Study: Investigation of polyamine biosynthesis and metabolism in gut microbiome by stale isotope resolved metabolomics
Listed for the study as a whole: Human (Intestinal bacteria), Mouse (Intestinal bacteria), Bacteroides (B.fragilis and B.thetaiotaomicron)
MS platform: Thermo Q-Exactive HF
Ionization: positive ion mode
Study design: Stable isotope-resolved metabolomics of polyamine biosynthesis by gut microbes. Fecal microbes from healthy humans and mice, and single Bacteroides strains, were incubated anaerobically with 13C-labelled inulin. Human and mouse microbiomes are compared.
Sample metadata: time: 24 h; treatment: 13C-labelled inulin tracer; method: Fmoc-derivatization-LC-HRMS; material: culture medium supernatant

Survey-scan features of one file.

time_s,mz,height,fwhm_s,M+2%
461,176.061,8.0e5,3,-
461,552.639,7.3e5,4,-
461,83.086,7.3e5,2,-
461,89.027,5.5e5,8,-
461,356.131,1.4e6,7,-
461,373.159,9.5e5,7,-
461,97.065,7.6e5,1,-
461,180.101,2.6e6,7,-
461,457.186,2.0e6,6,-
461,167.085,6.5e5,7,-
461,611.201,5.2e5,5,-
461,152.061,5.2e5,5,-
462,179.020,2.2e6,7,-
462,179.352,5.0e5,2,-
462,180.082,8.8e5,8,-
462,178.821,6.1e5,2,-
463,143.143,1.1e6,284,-
463,387.154,2.1e6,8,-
463,179.151,1.1e6,5,-
463,91.987,6.1e5,3,-
463,335.139,4.9e5,2,-
464,101.024,3.2e6,2,-
464,207.122,1.5e6,8,-
464,355.210,9.9e5,8,-
464,102.092,7.8e5,45,-
464,458.190,5.8e5,5,-
464,130.154,1.4e6,10,-
464,171.101,7.7e5,6,-
464,189.112,7.3e5,5,-
465,115.112,1.2e6,65,-
465,450.238,1.0e6,4,-
465,111.081,5.0e5,53,-
465,733.199,1.5e6,8,-
465,133.101,7.1e5,5,-
465,153.091,6.9e5,6,-
465,130.154,1.5e6,5,-
465,445.160,6.1e5,6,-
465,130.122,5.0e5,4,-
466,102.128,2.1e6,21,-
466,130.163,1.5e6,7,-
466,104.050,3.2e6,3,-
466,159.157,3.0e6,7,-
466,209.096,1.3e6,6,-
466,137.060,7.2e5,52,-
466,253.086,6.1e5,5,-
467,90.055,3.2e6,6,-
467,130.154,1.7e6,3,-
467,214.089,1.5e6,461,-
467,97.102,5.6e5,25,-
467,91.039,1.6e6,3,-
467,130.199,5.9e5,4,-
467,268.133,5.3e5,4,-
468,114.091,2.9e6,2,-
468,130.154,1.8e6,4,-
468,81.070,2.2e6,2,-
469,130.164,2.0e6,118,-
469,91.039,1.6e6,3,-
469,357.180,8.9e5,5,-
469,225.196,6.8e5,6,-
469,125.096,5.2e5,17,-
469,88.113,1.8e6,36,-
469,109.101,7.3e5,47,-
470,136.021,2.0e6,2,-
470,114.091,3.2e6,2,-
470,334.104,1.1e6,7,-
470,130.199,6.3e5,5,-
470,300.060,6.8e5,49,-
470,225.060,5.1e5,50,-
471,79.055,1.8e6,7,-
472,136.021,1.9e6,2,-
472,120.066,1.3e6,6,16
472,343.201,8.0e5,5,-
472,76.076,7.6e5,5,-
472,254.154,6.0e5,5,-
473,300.216,1.5e6,5,-
473,130.123,5.4e5,6,-
473,130.154,1.8e6,8,-
473,130.119,6.8e5,7,-
473,151.148,5.4e5,7,-
473,98.512,4.8e5,9,-
474,172.169,3.0e6,3,-
474,130.154,1.9e6,7,-
474,195.138,1.8e6,6,-
474,149.045,7.3e5,54,-
474,114.091,3.1e6,3,-
474,272.185,2.7e6,6,-
475,102.128,2.0e6,2,-
475,130.199,7.0e5,3,-
475,277.141,7.8e5,4,-
475,131.165,7.4e5,44,-
476,179.148,6.4e5,3,-
476,81.070,2.1e6,2,-
476,179.075,9.7e5,2,-
476,179.020,7.4e5,2,-
476,275.258,5.4e5,48,-
476,136.021,1.9e6,2,-
476,473.218,5.3e5,6,-
477,179.077,2.4e6,3,-
477,102.128,1.8e6,2,-
477,139.112,1.8e6,10,-
